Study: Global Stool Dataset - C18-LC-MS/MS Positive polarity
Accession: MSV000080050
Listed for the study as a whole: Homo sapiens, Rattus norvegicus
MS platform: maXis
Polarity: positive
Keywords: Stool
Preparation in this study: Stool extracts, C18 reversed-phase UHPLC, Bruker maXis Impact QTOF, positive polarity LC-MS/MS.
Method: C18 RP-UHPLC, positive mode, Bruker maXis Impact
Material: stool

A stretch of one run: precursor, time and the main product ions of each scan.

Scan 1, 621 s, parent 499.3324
121.0998 : 1%; 131.0839 : 1%; 163.1449 : 1%; 165.0878 : 3%; 171.0880 : 1%; 187.0680 : 2%; 222.0721 : 1%; 247.1508 : 1%; 317.2340 : 1%; 318.2446 : 1%; 335.2513 : 15%; 336.2548 : 4%; 337.2656 : 2%; 437.3335 : 1%; 464.7577 : 1%; 480.3178 : 2%; 481.3203 : 24%; 482.3228 : 8%; 483.3278 : 1%; 492.9804 : 1%; 497.3542 : 2%; 499.3327 : 100%

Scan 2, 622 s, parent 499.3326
131.1021 : 1%; 165.0873 : 2%; 177.0900 : 2%; 186.0568 : 2%; 187.0691 : 4%; 188.2213 : 1%; 200.1106 : 2%; 204.0779 : 2%; 317.2441 : 2%; 335.2484 : 19%; 336.2516 : 6%; 337.2554 : 2%; 439.3144 : 2%; 475.6625 : 2%; 480.3148 : 2%; 481.3202 : 30%; 481.4101 : 2%; 482.3280 : 10%; 483.3295 : 3%; 484.3024 : 2%; 497.3534 : 6%; 499.3328 : 100%

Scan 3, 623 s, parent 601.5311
125.0943 : 10%; 135.1147 : 18%; 139.1096 : 16%; 149.1301 : 18%; 153.1249 : 19%; 163.1459 : 15%; 167.1401 : 14%; 171.1349 : 10%; 177.1607 : 14%; 181.1552 : 14%; 185.1502 : 11%; 191.1765 : 11%; 195.1713 : 12%; 199.1658 : 9%; 209.1868 : 9%; 213.1812 : 9%; 247.2382 : 58%; 248.2416 : 12%; 265.2490 : 91%; 266.2515 : 20%; 283.2592 : 100%; 284.2623 : 19%

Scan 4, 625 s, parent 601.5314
125.0947 : 11%; 135.1143 : 17%; 139.1095 : 18%; 149.1296 : 18%; 153.1251 : 22%; 157.1189 : 10%; 163.1455 : 18%; 167.1402 : 16%; 171.1346 : 12%; 177.1606 : 15%; 181.1559 : 19%; 185.1501 : 14%; 191.1765 : 11%; 195.1715 : 15%; 199.1659 : 13%; 213.1812 : 11%; 247.2381 : 69%; 248.2414 : 14%; 265.2489 : 98%; 266.2513 : 23%; 283.2588 : 100%; 284.2631 : 20%

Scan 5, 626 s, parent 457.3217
137.0939 : 11%; 165.0887 : 100%; 166.0909 : 8%; 205.1080 : 3%; 321.2729 : 3%; 457.3208 : 18%

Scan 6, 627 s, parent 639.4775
181.0989 : 11%; 301.1373 : 24%; 321.2033 : 19%; 323.2492 : 31%; 324.2488 : 10%; 327.2211 : 13%; 335.2555 : 12%; 336.2545 : 8%; 337.1797 : 8%; 337.2665 : 42%; 338.2744 : 21%; 339.2159 : 100%; 339.2666 : 9%; 340.2211 : 22%; 343.2060 : 14%; 357.2258 : 78%; 358.2292 : 17%; 359.2484 : 15%; 375.2344 : 35%; 376.2362 : 9%; 419.3977 : 8%; 639.4760 : 14%

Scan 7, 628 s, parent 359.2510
98.8848 : 11%; 98.9741 : 11%; 106.0753 : 10%; 109.0989 : 13%; 110.9764 : 12%; 111.0790 : 11%; 149.1249 : 11%; 159.1078 : 15%; 160.1928 : 10%; 181.0519 : 10%; 187.1482 : 14%; 203.0568 : 10%; 231.0983 : 12%; 255.1257 : 13%; 265.2643 : 11%; 273.1337 : 14%; 283.2369 : 11%; 284.1692 : 10%; 334.2203 : 10%; 339.2115 : 15%; 357.2175 : 11%; 359.2506 : 100%

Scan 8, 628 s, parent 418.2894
108.0427 : 5%; 109.0630 : 5%; 110.0564 : 5%; 121.0978 : 6%; 136.0361 : 33%; 137.0577 : 100%; 138.0603 : 9%; 152.0323 : 9%; 154.0454 : 6%; 163.0701 : 6%; 165.0866 : 6%; 177.0868 : 5%; 189.0876 : 5%; 191.1018 : 9%; 203.1004 : 6%; 204.0641 : 7%; 207.0964 : 10%; 217.1184 : 9%; 218.0747 : 6%; 321.2329 : 7%; 400.2848 : 9%; 418.2885 : 17%

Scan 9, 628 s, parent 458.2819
135.1175 : 3%; 137.0939 : 9%; 149.0925 : 5%; 165.0875 : 100%; 166.0908 : 12%; 458.2833 : 16%

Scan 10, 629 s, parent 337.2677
91.0536 : 19%; 93.0690 : 18%; 95.0472 : 29%; 95.0837 : 27%; 105.0683 : 36%; 107.0844 : 26%; 109.0988 : 29%; 113.0581 : 100%; 119.0848 : 22%; 121.0628 : 17%; 121.0994 : 34%; 131.0834 : 27%; 133.1004 : 24%; 135.1141 : 41%; 143.0838 : 12%; 145.0994 : 20%; 147.1146 : 26%; 149.1274 : 18%; 159.1138 : 13%; 167.1030 : 13%; 219.2064 : 20%; 261.2155 : 13%

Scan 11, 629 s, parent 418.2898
108.0448 : 5%; 109.0623 : 7%; 136.0374 : 42%; 137.0577 : 100%; 137.1275 : 5%; 138.0626 : 13%; 151.0737 : 10%; 152.0341 : 15%; 154.0466 : 10%; 165.0870 : 6%; 177.0874 : 10%; 189.0859 : 6%; 203.0959 : 6%; 207.0983 : 8%; 217.1197 : 11%; 218.0762 : 7%; 236.0895 : 6%; 246.1034 : 5%; 295.1285 : 6%; 306.1628 : 6%; 400.2823 : 7%; 418.2921 : 11%

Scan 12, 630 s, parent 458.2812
109.0992 : 6%; 122.0685 : 6%; 136.0392 : 5%; 137.0919 : 11%; 138.0632 : 5%; 145.0894 : 7%; 147.0473 : 5%; 149.0952 : 22%; 149.1304 : 6%; 151.0693 : 5%; 158.0241 : 5%; 163.1017 : 5%; 165.0876 : 100%; 166.0922 : 11%; 191.1038 : 7%; 203.0983 : 5%; 205.1408 : 5%; 298.1782 : 5%; 339.2070 : 7%; 426.3434 : 5%; 440.2644 : 7%; 458.2823 : 31%
